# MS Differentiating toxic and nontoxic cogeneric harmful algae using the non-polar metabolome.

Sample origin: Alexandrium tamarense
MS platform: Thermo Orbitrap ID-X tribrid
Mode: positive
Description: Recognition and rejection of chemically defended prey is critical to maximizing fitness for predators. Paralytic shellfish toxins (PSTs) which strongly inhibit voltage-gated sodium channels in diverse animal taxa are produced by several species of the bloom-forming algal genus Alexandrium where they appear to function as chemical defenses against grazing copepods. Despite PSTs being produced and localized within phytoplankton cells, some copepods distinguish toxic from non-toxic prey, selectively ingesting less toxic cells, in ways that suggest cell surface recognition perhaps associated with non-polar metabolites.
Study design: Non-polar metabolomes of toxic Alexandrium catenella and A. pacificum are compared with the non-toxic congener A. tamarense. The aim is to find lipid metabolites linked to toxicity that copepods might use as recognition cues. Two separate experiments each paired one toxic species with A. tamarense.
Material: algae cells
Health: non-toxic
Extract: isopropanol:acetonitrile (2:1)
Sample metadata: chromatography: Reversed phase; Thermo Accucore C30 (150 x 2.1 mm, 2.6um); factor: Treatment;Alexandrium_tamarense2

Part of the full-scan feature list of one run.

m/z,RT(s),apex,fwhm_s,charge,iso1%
1710.478,513,8.1e5,4,1,158
886.786,513,7.6e5,4,1,89
982.880,513,6.2e5,5,1,83
1077.868,513,6.0e5,2,1,33
1117.920,514,3.2e6,10,-,-
969.868,514,6.7e5,5,-,-
1076.864,514,4.9e5,5,-,-
1162.995,514,6.5e5,8,1,82
968.864,514,6.3e5,6,-,-
1092.917,515,4.3e6,8,-,-
1244.979,515,1.1e6,7,1,80
903.741,515,6.8e5,4,1,68
1177.010,515,5.1e5,8,1,81
1116.917,515,3.7e6,16,-,-
1097.872,515,1.2e6,7,1,87
728.659,515,1.1e6,5,1,55
1171.966,515,1.1e6,6,-,-
1118.923,515,1.0e6,6,-,-
1121.872,515,9.4e5,9,1,79
1220.978,515,8.6e5,4,-,-
960.838,515,7.7e5,4,1,79
1213.010,515,7.2e5,9,-,-
776.749,515,5.3e5,9,-,-
1186.995,515,4.9e5,11,-,-
1147.888,516,1.5e6,7,1,82
879.799,516,6.3e5,4,-,-
1133.851,517,1.2e6,4,1,84
1159.866,517,9.2e5,4,1,95
1214.014,517,7.1e5,8,-,-
1227.026,517,5.6e5,7,1,75
1212.989,517,5.0e5,5,1,92
976.832,518,3.1e6,3,1,77
830.760,518,2.9e6,4,1,57
1198.974,518,6.9e5,4,1,91
984.895,518,6.3e5,5,-,-
878.797,518,1.1e6,12,-,-
1066.901,518,7.6e5,20,-,-
905.757,518,5.6e5,5,1,66
915.778,519,1.0e6,5,1,82
1000.833,519,9.5e5,4,1,88
970.880,519,8.4e5,5,1,74
1705.522,519,7.7e5,4,-,-
1707.529,519,5.3e5,4,-,-
980.901,519,2.4e6,4,1,68
862.786,519,1.4e6,7,1,69
994.916,519,1.4e6,5,1,85
1767.574,519,8.1e5,3,1,82
913.832,519,6.4e5,5,-,-
938.854,519,5.0e5,4,1,70
954.885,520,3.7e6,4,1,67
1020.896,520,2.6e6,5,1,75
968.901,520,2.4e6,4,1,69
955.772,520,2.0e6,7,1,75
1034.911,520,1.7e6,6,1,79
889.762,520,1.5e6,6,1,55
1078.895,520,1.5e6,5,1,95
1807.569,520,7.8e5,3,1,92
1741.559,520,6.9e5,4,1,165
978.849,520,5.8e5,4,-,-
1781.554,520,1.9e6,4,1,124
1731.538,520,1.3e6,4,1,75
1791.575,520,7.9e5,3,1,107
1786.509,520,6.8e5,4,1,140
800.750,520,6.5e5,5,1,33
931.852,520,6.0e5,3,-,-
1817.591,520,6.0e5,4,1,129
1094.932,520,4.8e5,3,1,70
1857.585,520,4.8e5,4,-,-
836.771,521,3.7e6,5,1,52
1831.570,521,1.2e6,4,1,108
953.837,521,1.2e6,5,1,72
1858.588,521,8.9e5,4,1,78
1067.904,521,5.7e5,17,-,-
870.828,521,4.7e5,3,1,37
904.824,521,4.6e5,6,-,-
1040.885,522,9.2e5,10,1,69
810.755,522,8.5e5,6,1,68
1836.525,522,5.3e5,3,1,98
982.880,522,5.1e5,2,-,-
966.849,522,4.8e5,4,1,67
952.834,523,8.7e5,4,-,-
945.731,523,4.7e5,4,-,-
1028.864,524,1.1e6,3,1,33
754.729,524,9.9e5,4,1,63
820.812,524,6.6e5,6,1,43
1072.927,524,2.2e6,4,1,78
1189.010,524,8.3e5,13,1,81
1220.979,524,8.1e5,11,-,-
1147.964,524,5.8e5,4,-,-
1007.804,525,2.8e6,4,1,77
1086.942,525,1.8e6,5,1,77
808.776,525,1.5e6,4,1,57
1196.975,525,8.5e5,11,-,-
1030.880,525,7.2e5,3,1,91
878.854,525,5.9e5,4,-,-
1203.026,525,5.8e5,12,1,112
861.731,525,4.8e5,5,1,53
888.802,525,4.7e5,6,1,71
856.776,525,3.6e6,4,1,58
981.788,525,2.1e6,4,1,66
1046.911,525,1.7e6,5,1,88
1123.888,525,1.6e6,9,1,76
1060.927,525,1.5e6,4,1,77
926.854,525,5.2e5,4,1,37
1096.939,526,4.7e5,6,1,33
1070.932,526,9.3e5,6,1,75
806.760,526,8.7e5,4,1,48
1216.029,526,6.3e5,8,-,-
1026.849,527,1.8e6,4,1,68
1221.983,527,6.1e5,13,-,-
1229.042,527,5.1e5,7,1,78
1144.948,527,4.1e6,14,1,87
1194.964,527,2.4e6,15,1,81
1120.946,527,1.4e6,6,-,-
1174.907,527,1.1e6,11,1,38
719.574,527,7.9e5,4,1,43
912.829,527,5.2e5,5,-,-
1100.891,527,4.9e5,14,-,-
1047.857,527,4.6e5,8,-,-
780.744,527,4.6e5,5,1,57
369.352,528,1.7e6,4,1,36
1042.901,528,1.6e6,8,1,72
1416.159,528,9.4e5,4,1,100
1215.026,528,5.8e5,8,-,-
1000.833,529,2.8e6,4,1,72
413.266,529,1.3e6,8,1,31
860.807,529,1.1e6,4,1,57
1239.026,529,7.7e5,8,1,86
1199.919,529,5.6e5,9,1,73
1253.042,529,5.4e5,6,1,94
1096.939,529,4.6e5,6,-,-
1149.903,529,1.1e6,9,1,95
1173.903,530,1.5e6,9,-,-
1099.888,530,5.7e5,8,-,-
970.880,530,9.9e5,4,1,82
905.757,530,6.8e5,4,1,88
1573.387,530,5.6e5,3,1,133
984.896,531,7.0e5,3,1,66
904.833,531,3.0e6,5,1,71
903.811,531,1.1e6,4,1,82
1740.524,531,8.8e5,4,1,112
888.750,531,6.6e5,7,-,-
949.745,531,5.6e5,3,-,-
897.731,531,4.9e5,4,1,43
908.807,532,1.1e6,6,-,-
1760.574,532,6.5e5,3,1,49
918.849,532,6.3e5,5,1,75
923.729,532,6.2e5,6,-,-
1735.569,532,3.4e6,3,1,111
1714.509,532,2.4e6,4,1,107
577.519,532,1.6e6,6,-,-
778.765,532,1.4e6,8,1,49
932.864,532,1.2e6,6,1,56
909.810,532,1.1e6,3,-,-
880.814,532,1.1e6,4,-,-
1741.560,532,6.3e5,3,1,159
173.449,532,5.2e5,2,-,-
871.716,532,4.9e5,7,-,-
1715.544,533,1.2e6,3,1,133
848.844,533,9.7e5,8,1,64
966.885,533,8.7e5,5,1,80
887.746,533,8.6e5,7,-,-
1241.063,533,8.4e5,3,1,43
892.833,533,7.5e5,6,-,-
916.870,533,5.3e5,4,1,80
1734.556,533,4.9e5,3,-,-
1688.493,534,2.4e6,3,1,97
906.849,534,1.7e6,4,1,80
952.869,534,1.3e6,6,1,76
902.853,534,7.7e5,5,1,52
1657.523,534,2.7e6,4,1,100
879.821,534,1.8e6,3,1,17
551.503,534,1.0e6,6,1,34
173.448,534,8.8e5,4,-,-
578.523,534,7.9e5,4,1,28
1662.478,534,7.8e5,5,1,124
1795.606,534,6.0e5,2,-,-
892.816,534,5.2e5,3,-,-
962.854,535,2.0e6,5,1,77
1069.920,535,1.1e6,24,1,43
1052.864,535,5.2e5,4,1,80
1769.589,535,4.7e5,5,1,156
908.864,535,3.9e6,4,1,51
1096.948,535,1.7e6,6,1,97
1020.932,535,1.4e6,4,1,64
862.859,535,6.3e5,7,-,-
893.836,535,6.0e5,5,-,-
954.848,535,4.9e5,4,-,-
829.726,536,2.3e6,5,1,54
1006.916,536,1.9e6,4,1,65
1026.849,536,1.6e6,5,1,70
956.900,536,1.3e6,4,1,86
1497.355,536,5.0e5,3,1,90
972.896,536,4.6e5,7,1,69
902.817,536,3.6e6,9,1,59
910.822,536,1.6e6,4,1,57
941.793,536,1.6e6,4,1,53
1068.917,536,1.5e6,23,-,-
970.916,536,1.1e6,4,1,68
664.603,536,1.0e6,3,1,37
891.778,536,7.3e5,4,1,63
1002.849,537,3.2e6,6,1,63
1312.175,537,1.1e6,4,1,34
1311.172,537,8.1e5,4,-,-
1125.903,538,1.9e6,7,1,83
922.786,538,1.4e6,4,-,-
822.755,538,1.1e6,3,-,-
1199.993,538,1.0e6,13,1,46
896.770,538,9.5e5,4,-,-
700.627,538,4.9e5,3,-,-
849.774,538,4.7e5,3,-,-
978.864,539,1.7e6,4,1,67
1241.042,539,1.3e6,8,1,105
1191.026,539,1.1e6,8,1,82
1205.042,539,8.4e5,7,1,69
830.796,539,7.3e5,4,1,52
1249.010,539,6.7e5,4,1,95
1175.919,539,2.9e6,7,1,82
931.773,539,4.7e5,4,1,78
1165.010,539,4.6e5,13,-,-
1255.057,540,9.9e5,7,1,93
1020.917,540,8.3e5,5,1,63
804.781,540,3.0e6,5,1,52
874.859,540,1.8e6,4,1,60
809.736,540,8.4e5,4,1,52
888.874,541,1.2e6,4,1,64
1156.927,541,4.2e6,4,1,99
742.650,541,8.5e5,4,1,50
878.796,541,7.0e5,3,1,63
1161.882,542,5.0e5,4,1,90
1201.934,542,1.9e6,12,-,-
1151.919,542,1.3e6,9,1,87
884.807,543,1.1e6,4,1,58
1267.057,543,7.8e5,10,1,98
1217.041,543,7.1e5,10,1,96
1281.073,543,6.4e5,10,1,85
1231.057,543,5.3e5,9,1,96
1202.938,544,1.5e6,12,1,45
1099.888,544,9.2e5,9,1,71
938.854,544,7.4e5,5,1,80
1094.932,545,2.8e6,14,1,75
928.833,545,2.2e6,4,1,61
917.793,545,6.9e5,4,1,67
996.932,545,6.3e5,5,1,66
1033.820,545,4.8e5,4,1,86
1048.927,545,1.2e6,6,1,87
1062.942,545,1.0e6,5,1,78
982.916,545,8.1e5,4,1,71
972.895,546,3.8e6,4,1,68
907.773,546,3.5e6,5,1,57
986.911,546,2.7e6,4,1,70
983.804,546,1.7e6,5,1,70
1584.218,546,4.8e5,4,1,126
1022.911,546,4.1e6,5,1,81
864.802,546,1.5e6,5,1,55
1072.947,546,1.2e6,4,1,71
1036.927,547,3.3e6,4,1,75
1198.986,547,2.5e6,10,-,-
1837.616,547,5.3e5,4,1,108
808.776,547,1.6e6,5,1,59
1158.958,547,1.0e6,4,1,90
981.868,547,5.2e5,4,1,35
1071.936,548,1.4e6,8,1,58
1243.057,548,4.8e5,10,1,99
1172.979,548,3.8e6,10,1,78
1225.002,548,1.3e6,16,-,-
852.838,548,9.7e5,5,1,77
1044.917,548,9.2e5,5,1,78
1177.934,548,8.9e5,10,1,99
1199.998,548,6.2e5,12,-,-
1222.995,549,3.3e6,16,-,-
862.822,549,3.2e6,4,1,62
787.715,549,1.3e6,4,1,59
926.817,549,1.2e6,6,1,63
866.854,549,8.3e5,5,1,66
1227.950,549,7.7e5,15,1,82
932.901,549,7.0e5,5,1,75
1030.880,549,6.4e5,4,1,70
946.916,549,5.0e5,5,1,58
867.778,550,5.1e5,4,1,62
1096.948,550,3.9e6,9,1,85
836.807,550,3.3e6,4,1,55
1070.932,550,1.9e6,8,-,-
841.762,550,7.1e5,3,1,67
1219.057,550,7.0e5,4,1,89
1148.979,551,4.3e6,6,1,84
1101.903,551,1.3e6,8,1,76
1153.934,551,1.1e6,6,1,88
906.885,551,9.7e5,4,1,60
1167.026,551,7.4e5,9,1,91
920.901,551,7.1e5,4,1,62
1075.888,551,6.3e5,7,1,84
1181.041,551,6.0e5,9,-,-
1175.997,551,6.0e5,4,-,-
834.791,551,3.1e6,4,1,58
1009.820,551,8.1e5,4,1,83
1074.942,551,4.8e5,5,1,79
1233.073,551,4.7e5,6,1,116
839.747,552,5.8e5,4,1,77
301.141,552,5.4e5,13,-,-
904.869,552,4.8e5,4,1,55
1059.835,552,8.1e5,4,1,78
888.838,553,2.8e6,4,1,57
413.266,553,1.5e6,11,1,27
958.916,553,6.9e5,4,1,58
893.794,553,4.9e5,4,1,60
1156.984,553,4.7e5,9,1,89
1194.045,553,8.7e5,15,-,-
972.932,553,5.1e5,4,1,64
761.621,554,4.9e5,4,1,64
1495.298,555,3.9e6,3,1,113
1500.253,555,7.2e5,4,1,123
1223.998,555,3.0e6,17,-,-
954.849,555,1.8e6,4,1,59
1249.011,555,9.7e5,12,1,86
906.840,556,1.6e6,4,-,-
1617.450,556,1.1e6,3,1,108
906.849,557,1.0e6,3,1,87
920.864,557,5.1e5,4,1,67
1739.601,558,2.0e6,4,1,104
1098.963,558,1.4e6,7,-,-
808.776,558,1.0e6,4,1,62
934.880,558,8.3e5,4,1,56
910.822,558,7.9e5,4,1,64
1202.014,558,6.1e5,8,-,-
1744.556,558,5.1e5,4,1,124
1022.932,558,4.9e5,6,1,66
778.765,558,4.7e5,5,1,63
1080.895,558,3.0e6,4,1,94
1032.911,558,2.0e6,4,1,78
936.896,558,1.9e6,4,1,60
857.757,558,1.4e6,4,1,68
1159.000,558,9.0e5,6,1,76
1713.585,558,6.1e5,3,1,115
1177.002,558,5.8e5,6,-,-
1035.835,558,5.7e5,4,1,55
862.823,558,4.6e5,4,-,-
922.880,559,2.3e6,4,1,66
1079.919,560,5.1e5,7,1,62
1074.963,560,1.9e6,8,1,71
876.875,560,1.1e6,4,1,71
1090.989,560,1.0e6,4,1,73
938.854,560,8.8e5,4,1,72
890.890,560,7.0e5,4,1,69
1020.917,560,6.1e5,4,1,67
1119.026,560,5.0e5,6,1,98
794.681,561,3.4e6,4,1,59
1048.948,561,3.0e6,4,1,74
806.796,561,1.8e6,4,1,63
974.911,561,1.2e6,9,1,74
962.854,561,1.1e6,4,1,82
909.788,561,1.0e6,4,1,71
988.927,561,1.0e6,4,1,74
706.650,561,8.6e5,3,1,55
1053.903,561,8.1e5,4,1,67
1011.850,561,4.7e5,4,1,97
1395.265,561,1.1e6,3,1,89
1016.901,561,8.8e5,4,1,69
1225.010,561,6.3e5,8,1,77
1046.932,561,5.7e5,4,1,69
1133.042,561,5.1e5,4,1,84
1251.026,562,8.2e5,6,1,85
956.855,562,6.0e5,3,-,-
1184.958,562,3.5e6,4,1,95
1127.919,562,1.4e6,16,1,93
1207.057,562,7.1e5,8,1,98
1193.042,563,1.0e6,15,-,-
1185.016,563,9.3e5,5,1,85
1100.979,563,3.9e6,5,1,84
1105.935,563,7.8e5,6,1,80
1171.057,563,6.4e5,4,1,79
1174.995,564,1.8e6,13,1,83
1277.042,564,6.1e5,6,-,-
940.869,564,3.8e6,4,1,65
1072.948,564,2.8e6,4,1,62
1129.934,564,2.2e6,4,1,81
1209.073,564,1.2e6,4,1,85
1098.964,565,2.5e6,7,1,72
1195.057,565,1.6e6,4,1,80
892.833,565,5.1e5,3,1,58
1000.927,566,1.6e6,4,1,77
1203.026,566,1.5e6,6,1,70
1050.943,566,1.3e6,4,1,86
1014.943,566,1.1e6,4,1,66
985.820,566,1.1e6,4,1,68
906.885,566,1.1e6,4,1,58
1181.966,566,1.0e6,5,1,74
935.804,566,1.0e6,4,1,70
1064.958,566,9.3e5,4,1,93
841.762,566,7.4e5,4,1,58
895.809,566,6.5e5,4,1,55
1180.021,566,6.2e5,4,-,-
1278.045,566,6.1e5,6,1,46
1247.089,566,6.0e5,10,1,96
1261.104,566,5.2e5,6,1,83
954.849,566,3.9e6,4,1,73
960.932,566,1.6e6,4,1,71
974.948,566,1.2e6,3,1,65
920.901,566,9.0e5,4,1,67
537.524,566,6.1e5,4,1,41
